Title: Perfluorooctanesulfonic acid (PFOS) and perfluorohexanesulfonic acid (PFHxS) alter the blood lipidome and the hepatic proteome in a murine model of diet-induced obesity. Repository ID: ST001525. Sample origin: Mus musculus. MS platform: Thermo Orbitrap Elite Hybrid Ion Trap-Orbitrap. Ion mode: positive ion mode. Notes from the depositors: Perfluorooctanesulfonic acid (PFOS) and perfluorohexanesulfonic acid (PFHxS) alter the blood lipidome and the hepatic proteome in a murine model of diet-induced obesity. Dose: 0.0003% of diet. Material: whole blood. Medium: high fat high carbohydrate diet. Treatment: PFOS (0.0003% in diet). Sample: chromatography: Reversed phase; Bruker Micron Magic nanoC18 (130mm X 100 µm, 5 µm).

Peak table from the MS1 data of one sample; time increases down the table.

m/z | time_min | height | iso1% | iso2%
459.239 | 25.92 | 5.3e3 | 84 | -
701.365 | 25.92 | 4.4e3 | 29 | -
444.585 | 25.92 | 3.7e3 | 80 | -
451.912 | 25.92 | 3.0e3 | 60 | -
683.818 | 25.92 | 2.8e3 | 52 | -
675.305 | 25.92 | 2.6e3 | 84 | -
664.313 | 25.92 | 2.5e3 | 53 | -
698.887 | 25.92 | 2.3e3 | - | -
647.287 | 25.92 | 2.3e3 | 54 | -
457.588 | 25.92 | 2.3e3 | 67 | -
448.608 | 25.92 | 2.0e3 | 75 | -
455.936 | 25.92 | 1.8e3 | 63 | -
691.250 | 25.92 | 1.5e3 | 63 | -
695.329 | 25.92 | 1.4e3 | 88 | -
457.233 | 25.92 | 1.3e3 | - | -
586.805 | 25.92 | 1.0e3 | - | -
587.837 | 25.92 | 1.0e3 | - | -
450.260 | 25.94 | 2.9e3 | 45 | -
442.933 | 25.94 | 2.8e3 | 73 | -
686.295 | 25.94 | 2.6e3 | 73 | -
655.800 | 25.94 | 2.5e3 | 47 | -
666.791 | 25.94 | 2.4e3 | 46 | -
681.340 | 25.94 | 1.3e3 | - | -
672.827 | 26.00 | 1.8e3 | - | -
544.825 | 26.00 | 1.6e3 | - | -
677.782 | 26.00 | 1.5e3 | 54 | -
536.312 | 26.00 | 1.5e3 | - | -
688.773 | 26.00 | 1.4e3 | - | -
838.838 | 26.00 | 1.1e3 | - | -
695.361 | 26.05 | 6.6e3 | 63 | -
712.387 | 26.05 | 3.9e3 | 75 | -
723.378 | 26.05 | 3.7e3 | 63 | -
463.284 | 26.05 | 2.3e3 | 60 | -
725.856 | 26.05 | 2.2e3 | 83 | -
720.900 | 26.05 | 1.8e3 | - | -
493.553 | 26.05 | 1.5e3 | - | -
431.092 | 26.05 | 1.4e3 | - | -
470.241 | 26.05 | 1.3e3 | - | -
717.343 | 26.05 | 1.0e3 | - | -
722.848 | 26.05 | 9.8e2 | - | -
696.899 | 26.12 | 1.9e4 | 57 | -
694.422 | 26.12 | 1.7e4 | 63 | -
688.386 | 26.12 | 1.3e4 | 75 | -
703.874 | 26.12 | 5.6e3 | 81 | -
464.936 | 26.12 | 4.6e3 | - | -
459.260 | 26.12 | 4.0e3 | 64 | -
714.865 | 26.12 | 3.6e3 | 87 | -
472.597 | 26.12 | 2.2e3 | - | -
706.352 | 26.12 | 1.9e3 | 52 | -
728.333 | 26.12 | 1.8e3 | 70 | -
471.909 | 26.12 | 1.7e3 | - | -
465.604 | 26.12 | 1.7e3 | - | -
468.959 | 26.12 | 1.2e3 | - | -
700.881 | 26.12 | 1.0e3 | - | -
699.377 | 26.14 | 1.1e4 | 62 | -
451.933 | 26.14 | 9.3e3 | 70 | -
516.314 | 26.14 | 2.7e3 | 49 | -
524.827 | 26.14 | 2.5e3 | 54 | -
466.588 | 26.14 | 2.5e3 | 74 | -
669.802 | 26.14 | 1.6e3 | - | -
535.818 | 26.14 | 1.4e3 | 51 | -
713.391 | 26.14 | 1.2e3 | - | -
457.608 | 26.17 | 5.8e3 | 68 | -
659.285 | 26.17 | 1.1e3 | - | -
473.915 | 26.19 | 6.5e3 | 64 | -
705.831 | 26.19 | 2.8e3 | - | -
470.611 | 26.19 | 2.7e3 | 69 | -
472.263 | 26.19 | 2.7e3 | - | -
465.270 | 26.19 | 2.5e3 | - | -
493.219 | 26.19 | 1.9e3 | - | -
706.853 | 26.19 | 1.6e3 | - | -
545.285 | 26.19 | 1.0e3 | - | -
717.875 | 26.23 | 2.9e3 | - | -
669.300 | 26.23 | 2.5e3 | 37 | -
710.786 | 26.23 | 1.7e3 | 59 | -
713.264 | 26.23 | 1.3e3 | 91 | -
708.308 | 26.27 | 3.1e3 | 52 | -
677.813 | 26.27 | 2.4e3 | 63 | -
699.795 | 26.27 | 2.1e3 | 53 | -
697.819 | 26.27 | 2.1e3 | - | -
728.365 | 26.27 | 1.5e3 | - | -
680.291 | 26.27 | 1.4e3 | 75 | -
558.324 | 26.27 | 1.4e3 | - | -
652.342 | 26.27 | 1.2e3 | - | -
566.838 | 26.27 | 1.1e3 | - | -
409.220 | 26.27 | 1.0e3 | - | -
430.888 | 26.30 | 1.1e4 | - | -
432.885 | 26.30 | 8.9e3 | - | -
428.891 | 26.30 | 5.3e3 | - | -
488.590 | 26.30 | 5.2e3 | 61 | -
434.882 | 26.30 | 4.4e3 | - | -
481.263 | 26.30 | 4.2e3 | 45 | -
452.870 | 26.30 | 4.1e3 | - | -
454.867 | 26.30 | 3.6e3 | - | -
450.873 | 26.30 | 2.5e3 | - | -
688.804 | 26.30 | 2.2e3 | 65 | -
487.273 | 26.30 | 2.2e3 | - | -
694.840 | 26.30 | 2.2e3 | - | -
745.893 | 26.30 | 1.8e3 | - | -
747.869 | 26.30 | 1.6e3 | - | -
